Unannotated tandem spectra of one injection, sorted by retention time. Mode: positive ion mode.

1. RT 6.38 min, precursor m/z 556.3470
270.285 5
275.128 6
282.279 60
283.279 16
284.286 7
300.290 100
301.291 24
302.299 8
318.313 5
515.309 5
527.333 12
538.517 24
539.521 17
541.465 5

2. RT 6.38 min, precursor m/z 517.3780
241.151 7
262.257 10
372.324 12
382.212 5
392.218 5
460.269 15
477.293 16
478.287 5
478.314 6
478.365 6
479.274 20
479.310 44
480.292 6
517.371 100

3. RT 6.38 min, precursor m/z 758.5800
86.097 5
125.001 3
184.074 100
185.076 6
186.070 1
283.264 21
284.253 1
284.266 3
479.325 1
496.336 1
659.391 1

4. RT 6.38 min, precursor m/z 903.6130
112.112 52
174.130 100
314.182 36
378.340 56
417.274 99
477.361 44
478.292 35
479.312 93
507.085 41
525.310 52
615.209 37
629.370 36
786.362 35
888.456 40

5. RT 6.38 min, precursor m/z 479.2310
133.086 19
161.125 18
195.124 15
283.173 20
369.203 25
421.319 23
436.332 23
437.306 100
437.326 35
438.307 32
439.279 15
439.325 20
447.295 23
464.313 18

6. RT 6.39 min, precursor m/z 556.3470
252.267 7
264.270 7
270.281 16
282.279 94
283.280 5
300.289 100
301.276 8
301.301 8
461.322 8
525.305 6
527.328 8
538.510 28
538.533 15
539.523 24

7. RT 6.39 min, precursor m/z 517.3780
184.075 6
262.254 8
369.206 16
372.327 9
417.060 7
460.262 17
461.269 6
475.283 9
477.298 55
477.354 18
478.297 19
479.272 44
479.312 100
479.361 12

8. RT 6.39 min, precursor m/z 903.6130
250.170 37
253.203 57
417.282 47
449.299 53
465.292 40
477.278 77
477.339 58
479.309 92
526.156 42
530.348 34
633.390 62
675.470 46
771.739 36
903.609 100

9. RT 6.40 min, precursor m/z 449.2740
213.160 7
267.175 17
313.210 6
339.227 22
340.229 8
341.245 10
391.286 12
391.302 28
392.298 14
407.288 11
409.311 100
410.310 34
411.308 9
411.360 9

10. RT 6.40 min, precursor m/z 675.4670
674.379 1
674.410 1
674.585 1
675.391 1
675.466 100
675.554 1
675.600 1
675.674 1

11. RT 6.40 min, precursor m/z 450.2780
133.102 7
267.172 9
339.231 19
340.237 10
341.246 12
381.383 6
391.295 8
394.307 7
406.309 6
409.309 100
410.313 22
411.325 11
411.363 16
434.320 6

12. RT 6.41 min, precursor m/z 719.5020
292.229 28
392.146 31
394.310 32
409.319 29
437.292 36
475.307 31
545.371 38
575.379 39
577.516 41
597.478 38
676.418 29
678.367 53
686.586 31
689.447 100

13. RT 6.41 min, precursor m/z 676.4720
397.262 2
658.376 1
676.470 100

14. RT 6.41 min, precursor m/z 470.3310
263.142 2
281.155 2
343.190 4
367.263 2
377.285 2
379.261 3
405.279 9
406.284 3
437.305 21
438.309 8
439.315 2
452.351 11
453.353 3
470.338 100

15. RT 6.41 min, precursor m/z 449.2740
201.130 4
235.144 4
239.143 4
283.177 5
339.220 4
340.234 6
391.297 5
406.308 6
407.294 5
409.310 100
410.313 34
411.320 7
411.368 4
419.295 4

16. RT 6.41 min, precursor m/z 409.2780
145.104 17
189.091 38
213.123 16
253.157 17
265.158 15
267.177 32
285.194 14
339.233 18
379.298 49
381.289 13
381.308 16
391.300 100
392.307 37
393.311 43

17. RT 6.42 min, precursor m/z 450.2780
285.186 5
339.231 10
340.234 4
391.296 8
395.300 3
406.313 7
408.293 5
409.310 100
410.086 4
410.313 30
411.324 5
411.366 6
419.291 10
421.279 3

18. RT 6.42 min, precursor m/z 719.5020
155.072 14
476.330 13
498.361 27
526.349 34
526.375 13
527.361 15
544.360 23
545.369 30
597.495 14
689.430 15
702.578 21
703.577 12
704.603 13
719.495 100

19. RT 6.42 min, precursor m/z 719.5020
261.170 25
276.272 28
291.210 28
308.183 24
329.181 32
409.302 33
435.322 34
526.355 100
544.367 86
577.521 35
578.514 23
578.537 28
597.482 55
709.243 25

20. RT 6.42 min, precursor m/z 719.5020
152.100 15
201.122 19
294.099 17
373.292 16
498.355 24
499.368 27
526.344 20
526.363 31
544.347 15
544.373 34
677.378 20
700.427 15
702.586 26
719.495 100

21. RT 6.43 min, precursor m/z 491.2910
449.303 100
450.306 38
451.314 7
452.315 1
453.299 3

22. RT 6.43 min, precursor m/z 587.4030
474.315 100

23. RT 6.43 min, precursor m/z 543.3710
384.326 100

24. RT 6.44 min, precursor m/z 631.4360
354.246 2
355.230 2
358.297 4
358.319 2
359.309 4
471.384 2
530.365 2
572.351 4
592.142 16
592.427 3
593.147 5
616.308 3
616.351 2
631.442 100

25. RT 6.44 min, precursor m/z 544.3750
262.252 96
384.329 100

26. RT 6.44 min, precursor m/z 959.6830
250.172 22
309.074 42
351.090 20
376.303 32
376.330 22
377.314 40
395.077 35
463.313 20
534.144 29
548.153 100
549.155 28
582.352 22
942.465 58
943.487 23

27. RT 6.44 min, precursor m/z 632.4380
255.083 15
293.205 34
304.214 18
310.315 14
317.255 15
322.100 16
336.247 17
391.071 15
531.363 20
553.356 20
592.143 100
616.345 35
617.333 27
632.436 83

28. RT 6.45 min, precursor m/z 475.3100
413.284 5
414.289 6
415.295 2
429.271 1
433.324 3
434.320 2
435.287 100
435.345 1
436.291 30
437.298 4
459.292 1
475.314 19

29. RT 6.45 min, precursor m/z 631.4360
337.250 65
349.233 54
354.244 54
372.322 63
373.329 65
377.320 64
471.380 58
476.332 82
516.330 51
591.331 100
592.139 67
592.172 46
593.146 82
613.482 54

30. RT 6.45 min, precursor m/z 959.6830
213.166 30
309.073 88
376.305 33
377.323 75
395.077 39
435.072 33
548.158 100
549.150 34
567.152 28
811.379 27
882.432 29
906.460 27
942.474 90
943.481 27

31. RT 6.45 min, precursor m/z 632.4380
164.075 30
265.159 32
293.203 50
339.283 50
372.317 56
373.321 35
407.156 27
472.394 76
473.269 40
490.349 29
553.362 31
590.369 36
592.145 100
602.363 41

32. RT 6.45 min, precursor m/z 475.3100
303.192 1
413.284 4
414.285 5
415.290 1
429.261 1
433.297 6
434.299 1
434.315 1
435.287 100
436.290 29
437.297 9
457.285 1
459.290 1
460.348 1

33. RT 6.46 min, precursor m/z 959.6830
251.178 29
282.060 39
309.075 64
351.086 54
372.189 26
377.314 70
533.123 30
535.324 27
538.091 29
548.149 100
566.159 54
585.198 42
685.382 25
927.457 34

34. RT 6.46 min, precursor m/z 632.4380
109.105 62
337.278 71
353.234 98
355.247 87
372.331 100
373.322 74
373.334 64
391.306 66
487.383 91
500.397 80
574.126 59
591.350 62
592.358 63
613.395 81

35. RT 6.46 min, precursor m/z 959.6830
125.135 26
354.123 23
376.309 27
377.315 63
395.071 31
459.351 26
469.329 23
478.152 23
548.154 100
566.170 56
600.252 21
656.342 21
924.464 34
942.483 41

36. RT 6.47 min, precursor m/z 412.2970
173.096 47
174.100 6
175.112 23
191.107 69
192.110 9
213.126 10
215.143 14
231.137 6
267.174 6
269.189 4
323.238 7
393.315 100
394.319 36
395.322 6

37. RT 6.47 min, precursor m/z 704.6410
656.619 1
658.588 1
659.577 1
662.334 1
670.594 1
671.341 2
685.620 1
686.624 2
687.617 1
688.367 1
688.417 1
688.608 3
704.632 100

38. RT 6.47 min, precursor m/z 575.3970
105.081 49
175.150 45
182.065 33
221.134 34
296.202 61
418.303 34
419.316 39
473.502 51
495.309 37
514.338 39
526.397 31
534.327 34
535.345 72
537.314 100

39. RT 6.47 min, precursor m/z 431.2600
95.082 19
165.094 37
192.113 17
249.162 19
321.122 43
326.964 16
375.252 23
377.171 77
377.194 100
391.075 56
391.300 64
392.085 40
393.314 22
412.361 34

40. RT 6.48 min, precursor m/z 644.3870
89.065 13
245.207 19
252.092 29
254.193 18
264.275 13
268.078 93
269.082 20
294.232 12
310.233 15
377.323 41
378.324 34
458.312 17
626.411 15
644.390 100

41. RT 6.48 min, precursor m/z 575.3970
111.041 47
208.127 46
221.086 51
259.244 62
347.260 33
398.356 44
404.310 97
418.314 39
419.316 37
464.266 37
493.298 56
533.317 100
536.340 64
557.349 35

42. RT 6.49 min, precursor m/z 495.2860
89.061 11
133.087 14
195.116 12
236.152 29
283.164 17
283.178 21
355.215 12
372.401 13
401.221 100
404.341 11
448.329 22
457.277 46
457.301 28
463.279 12

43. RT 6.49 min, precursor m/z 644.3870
131.087 43
145.107 43
197.057 45
251.177 52
252.001 58
253.198 48
268.074 100
377.316 57
447.295 36
472.136 75
565.358 39
583.367 45
604.370 43
644.377 54

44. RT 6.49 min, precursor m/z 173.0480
91.060 15
105.072 28
127.057 14
131.084 39
134.066 17
135.014 21
144.083 22
144.093 14
145.016 21
145.041 17
145.064 48
145.104 100
157.097 43
159.112 34

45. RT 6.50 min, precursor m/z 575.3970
105.071 6
123.074 5
161.134 6
277.275 5
415.312 5
419.318 5
421.158 5
447.335 7
465.054 8
487.290 6
533.320 100
534.328 30
557.366 9
557.462 8

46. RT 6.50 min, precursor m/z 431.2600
165.091 48
167.104 28
204.091 27
273.161 23
326.101 30
333.214 24
373.309 28
391.259 25
391.286 73
391.303 100
393.303 31
402.323 30
403.266 26
412.331 29

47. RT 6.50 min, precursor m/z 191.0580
117.072 18
123.118 15
133.061 20
149.071 16
149.098 28
151.028 32
151.045 30
151.056 100
152.062 30
153.068 40
163.074 17
163.087 24
179.090 51
180.100 18

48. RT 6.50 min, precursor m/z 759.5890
60.078 1
86.097 8
104.104 1
124.999 4
184.073 100
185.075 10
497.358 1
759.583 11

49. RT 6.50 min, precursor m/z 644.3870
135.048 38
187.156 36
225.090 44
268.079 46
277.108 34
293.230 39
315.127 58
365.217 39
372.325 35
377.320 76
422.316 35
568.402 65
626.437 39
644.385 100

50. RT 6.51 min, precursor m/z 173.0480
117.038 24
117.063 96
117.076 48
121.099 100
129.069 76
131.088 36
135.014 39
144.096 26
145.104 78
146.102 35
153.073 22
158.098 29
159.081 49
159.116 65

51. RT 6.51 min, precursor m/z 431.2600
173.096 8
261.163 8
387.224 8
389.275 9
391.296 14
391.311 17
392.302 14
393.311 11
393.324 12
394.315 11
403.263 8
412.334 100
413.329 31
415.327 10

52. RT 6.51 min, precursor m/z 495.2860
89.061 34
214.146 37
236.144 20
283.171 73
432.344 20
436.286 30
437.307 25
453.324 55
460.358 100
477.330 45
477.350 19
478.328 36
478.363 22
480.365 24

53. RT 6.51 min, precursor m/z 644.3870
151.060 40
197.124 23
219.183 21
268.071 19
367.151 21
368.252 91
372.323 36
377.316 97
378.322 24
433.222 40
485.414 22
604.365 22
642.357 21
644.389 100

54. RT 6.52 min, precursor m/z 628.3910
155.085 2
183.119 2
235.058 2
251.179 6
252.085 100
252.181 2
253.089 10
253.191 2
253.206 2
293.227 7
377.321 60
378.321 17
379.329 3
628.397 26

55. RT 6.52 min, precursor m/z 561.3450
135.117 19
167.033 32
169.048 100
183.119 22
209.134 20
267.177 26
377.279 25
393.310 27
418.208 26
419.225 37
521.330 78
523.340 46
525.366 19
561.342 33

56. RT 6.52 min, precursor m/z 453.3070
133.085 24
200.128 54
327.197 23
389.284 29
392.310 27
392.351 26
411.323 70
413.276 23
413.340 25
421.308 90
422.318 96
423.321 35
434.366 37
453.306 100

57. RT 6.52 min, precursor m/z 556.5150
264.262 6
282.262 6
282.278 18
300.288 9
318.303 11
375.302 7
376.304 8
442.338 6
490.494 21
515.387 10
520.513 12
527.409 5
538.516 100
539.520 33

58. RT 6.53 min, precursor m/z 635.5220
110.105 13
240.065 100
263.229 20
337.275 34
339.291 25
373.298 15
413.279 48
414.283 23
473.307 44
533.316 12
576.146 12
597.383 20
617.506 22
618.519 29

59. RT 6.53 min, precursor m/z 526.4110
89.063 51
133.087 100
327.192 72
327.206 38
382.311 24
383.174 25
465.367 45
466.341 35
483.374 61
485.328 25
495.317 34
507.348 25
508.544 30
509.370 38

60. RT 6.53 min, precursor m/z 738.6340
236.142 2
259.242 3
276.258 3
276.285 2
329.238 2
377.328 2
456.367 3
465.288 2
474.388 2
552.457 3
599.496 5
599.530 2
723.427 1
738.624 100

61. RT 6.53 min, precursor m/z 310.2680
95.084 31
107.089 19
184.168 20
226.162 31
250.174 28
269.189 24
270.285 68
271.296 26
275.269 83
281.218 27
292.211 29
292.227 20
293.289 100
294.276 34

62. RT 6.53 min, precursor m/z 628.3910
157.100 3
251.101 2
251.176 3
252.084 100
252.184 2
253.089 11
269.224 2
293.220 3
293.234 2
295.235 3
307.241 2
377.319 59
378.322 20
628.396 37

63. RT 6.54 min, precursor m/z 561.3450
187.152 17
276.287 18
308.252 13
336.082 18
459.326 20
460.329 66
473.311 17
500.382 13
523.331 100
531.318 30
532.309 18
544.474 15
545.383 20
561.347 16

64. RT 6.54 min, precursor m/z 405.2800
143.087 21
211.146 23
225.126 23
229.160 55
239.146 23
249.162 37
265.155 40
280.183 47
282.194 29
373.288 29
375.301 69
375.321 29
391.310 24
405.283 100

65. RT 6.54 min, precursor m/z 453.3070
200.129 13
218.141 6
239.144 17
328.187 8
392.303 10
393.314 7
411.326 100
412.327 31
413.282 12
413.332 7
422.323 8
423.291 10
435.327 6
453.300 11

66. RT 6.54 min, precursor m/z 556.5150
89.060 16
134.059 81
265.276 17
266.153 14
282.290 28
330.239 14
371.227 26
375.297 18
425.342 12
517.320 15
520.502 26
538.516 100
539.529 25
554.898 16

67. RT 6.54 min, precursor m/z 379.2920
121.100 14
157.099 25
158.105 13
184.115 14
197.134 15
211.147 12
224.152 12
251.181 21
252.183 100
253.190 44
254.198 45
293.229 19
294.231 59
308.246 27

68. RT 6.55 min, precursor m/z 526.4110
89.059 97
131.075 17
133.085 78
251.180 18
327.202 100
370.241 19
402.258 18
421.291 29
470.343 21
489.269 19
494.344 27
494.366 27
509.056 22
509.268 25

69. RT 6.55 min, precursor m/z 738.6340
259.240 14
276.269 13
364.094 12
364.137 9
377.201 16
456.375 10
457.379 8
474.378 100
475.385 11
482.391 12
501.393 10
559.518 9
599.507 33
706.435 13

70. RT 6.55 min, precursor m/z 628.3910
90.064 5
125.129 6
133.089 14
183.124 7
250.068 5
252.086 100
253.086 9
253.194 7
293.221 8
294.224 13
297.255 10
377.317 71
378.320 28
609.557 13

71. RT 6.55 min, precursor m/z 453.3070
81.070 8
263.147 7
279.175 16
280.187 7
392.301 6
403.296 9
404.300 8
411.326 100
412.326 30
421.309 10
423.289 8
423.316 6
435.324 18
436.325 11

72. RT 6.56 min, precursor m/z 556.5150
89.062 46
133.101 44
245.129 53
300.184 72
300.292 63
315.223 45
429.327 73
513.337 43
514.361 46
515.389 44
519.340 55
537.431 44
538.522 100
539.529 43

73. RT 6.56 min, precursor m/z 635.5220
109.106 15
167.141 19
237.130 15
245.227 15
279.232 23
337.272 18
337.289 16
409.309 15
409.345 16
413.276 20
473.316 48
533.374 20
617.508 20
635.527 100

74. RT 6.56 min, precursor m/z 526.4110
133.087 100
327.197 53
465.365 19
471.294 14
471.335 35
489.338 26
489.361 40
490.377 29
494.342 16
507.358 34
507.377 15
508.382 29
510.405 14
526.409 31

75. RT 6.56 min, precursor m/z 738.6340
337.270 1
364.127 1
377.320 3
401.210 1
456.371 2
474.377 8
475.378 1
482.380 2
500.383 1
500.411 1
599.497 1
720.571 2
724.473 2
738.623 100

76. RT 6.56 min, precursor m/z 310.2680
119.089 31
121.102 40
149.132 26
165.166 23
185.135 25
211.115 23
212.228 34
215.181 28
253.159 30
270.275 46
270.290 35
271.285 100
275.273 63
285.090 31

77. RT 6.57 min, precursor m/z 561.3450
146.069 25
201.158 24
217.183 23
276.259 31
276.271 29
277.271 27
473.285 34
481.301 29
486.236 27
491.275 55
517.325 30
520.349 29
523.337 100
544.492 37

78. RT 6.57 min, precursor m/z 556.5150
95.087 12
119.045 9
264.275 9
276.185 8
277.205 9
442.337 9
451.319 8
513.353 8
514.358 100
515.355 12
516.328 10
538.520 17
539.527 20
556.522 14

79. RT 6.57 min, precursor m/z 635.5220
106.076 48
135.120 74
147.069 57
230.043 56
245.231 70
263.236 48
378.312 49
461.181 56
537.353 50
594.352 58
617.513 47
618.525 72
619.221 100
635.526 69

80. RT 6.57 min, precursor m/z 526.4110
89.059 47
177.110 77
183.028 30
262.254 57
327.199 67
465.343 34
465.371 63
466.362 62
471.297 41
471.355 36
489.287 28
489.349 100
507.366 81
526.414 39

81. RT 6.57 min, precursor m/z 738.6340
364.129 1
364.147 1
377.320 2
456.341 1
456.364 1
457.380 1
474.378 9
475.385 3
482.390 2
500.392 6
501.394 1
599.524 1
720.557 1
738.624 100

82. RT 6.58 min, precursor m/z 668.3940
215.031 8
232.056 31
233.062 5
251.178 18
252.186 6
253.195 11
254.195 5
292.078 61
293.224 18
307.249 4
377.320 100
378.321 29
379.326 4
668.393 12

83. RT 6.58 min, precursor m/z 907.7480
207.031 14
266.997 10
281.051 63
341.019 20
355.069 100
356.073 18
357.074 8
429.084 18
531.344 8
579.435 11
629.469 22
679.510 9
680.497 12
759.180 10

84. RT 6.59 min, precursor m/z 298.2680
105.070 16
136.116 20
157.099 22
161.095 22
199.107 21
203.109 21
213.164 100
239.179 17
255.106 26
256.263 36
257.100 21
268.129 18
283.198 24
285.165 60

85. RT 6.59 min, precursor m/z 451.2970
229.160 4
269.186 6
353.284 28
354.285 9
389.283 6
391.286 3
391.303 3
392.303 3
393.319 8
411.325 100
412.328 28
413.336 5
421.308 13
422.310 5

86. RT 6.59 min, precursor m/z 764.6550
185.132 7
248.146 7
359.241 5
410.185 7
451.289 6
482.379 28
482.403 7
483.380 13
500.395 100
501.398 29
706.376 6
721.461 7
726.424 19
731.356 7

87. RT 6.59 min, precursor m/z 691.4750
251.181 8
253.194 6
274.033 9
293.229 19
377.315 100
378.331 40
415.270 6
649.344 45
650.356 37
651.350 7
651.391 8
651.450 6
657.444 6
689.516 11

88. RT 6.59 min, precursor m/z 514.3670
232.133 12
274.145 4
347.141 13
403.203 100
404.206 24
433.312 4
441.254 5
443.269 6
459.265 66
460.270 20
461.270 5
461.287 11
477.341 17
478.372 5

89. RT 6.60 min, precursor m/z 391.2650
69.071 5
173.097 22
181.101 6
199.112 10
213.128 8
227.144 7
249.162 7
267.174 27
268.182 100
269.189 31
277.191 6
335.271 5
363.312 7
375.313 7

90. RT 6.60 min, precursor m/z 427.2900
128.062 52
133.064 91
133.102 65
134.068 56
160.115 55
165.097 87
168.081 100
241.163 54
285.184 51
286.159 49
328.229 52
337.280 70
409.278 58
409.310 53

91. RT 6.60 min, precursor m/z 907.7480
223.065 7
266.993 7
267.003 18
281.052 48
341.008 15
341.028 10
355.071 100
356.076 12
429.087 24
430.082 9
449.073 8
629.470 16
679.484 22
856.575 7

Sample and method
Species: Lecanicillium psalliotae
Instrument: Xevo TQ MS
Strain: H35
Medium: brown rice
Dataset: L psaliote H35 pure compared on three substrates
